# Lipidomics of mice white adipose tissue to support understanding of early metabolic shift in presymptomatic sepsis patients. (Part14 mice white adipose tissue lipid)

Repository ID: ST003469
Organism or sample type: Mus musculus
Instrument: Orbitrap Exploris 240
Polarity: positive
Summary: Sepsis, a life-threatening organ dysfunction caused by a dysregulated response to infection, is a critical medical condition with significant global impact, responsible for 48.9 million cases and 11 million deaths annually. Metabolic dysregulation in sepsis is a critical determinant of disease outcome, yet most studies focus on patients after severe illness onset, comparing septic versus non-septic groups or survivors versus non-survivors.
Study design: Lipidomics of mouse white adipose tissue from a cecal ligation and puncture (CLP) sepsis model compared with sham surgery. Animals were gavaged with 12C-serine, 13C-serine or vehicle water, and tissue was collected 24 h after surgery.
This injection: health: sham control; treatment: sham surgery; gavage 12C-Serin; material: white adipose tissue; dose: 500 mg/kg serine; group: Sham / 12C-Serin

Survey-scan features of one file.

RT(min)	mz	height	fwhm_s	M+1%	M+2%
9.56	703.470	2.9e5	10	50	-
9.56	700.427	1.2e5	68	-	-
9.57	783.571	1.9e5	11	-	-
9.57	724.587	1.6e5	9	46	-
9.57	839.209	1.4e5	8	72	64
9.59	730.538	3.0e5	10	60	-
9.59	859.304	1.6e5	8	-	-
9.60	874.342	6.2e5	8	72	52
9.60	742.195	1.8e5	7	67	-
9.60	864.266	1.8e5	6	59	-
9.60	892.213	1.6e5	9	66	-
9.60	891.211	1.4e5	12	-	-
9.60	355.070	1.3e5	12	-	-
9.61	757.622	3.4e5	10	45	-
9.61	860.327	2.4e5	8	66	51
9.61	741.195	2.2e5	9	-	-
9.61	716.522	1.4e5	6	-	-
9.61	930.247	1.3e5	9	-	-
9.62	846.311	1.2e6	8	67	71
9.62	922.218	3.3e5	9	86	74
9.62	954.282	2.9e5	6	85	76
9.62	710.572	2.6e5	10	60	-
9.62	983.313	2.6e5	10	78	45
9.62	620.525	1.7e5	10	-	-
9.63	897.185	7.2e5	10	-	-
9.63	926.253	5.8e5	10	78	61
9.63	982.312	2.4e5	11	-	-
9.63	798.600	1.6e5	9	-	-
9.63	203.081	1.3e5	10	-	-
9.63	220.935	1.2e5	131	-	-
9.63	513.322	1.2e5	9	-	-
9.64	929.248	2.5e5	10	-	-
9.64	203.086	1.6e5	13	-	-
9.65	782.566	3.9e5	11	-	-
9.65	690.264	2.7e5	9	39	-
9.67	1001.270	1.3e5	10	78	68
9.69	1044.203	1.5e5	11	93	-
9.73	658.541	1.6e5	10	46	-
9.77	588.468	2.4e5	9	20	-
9.78	611.609	1.0e6	9	40	11
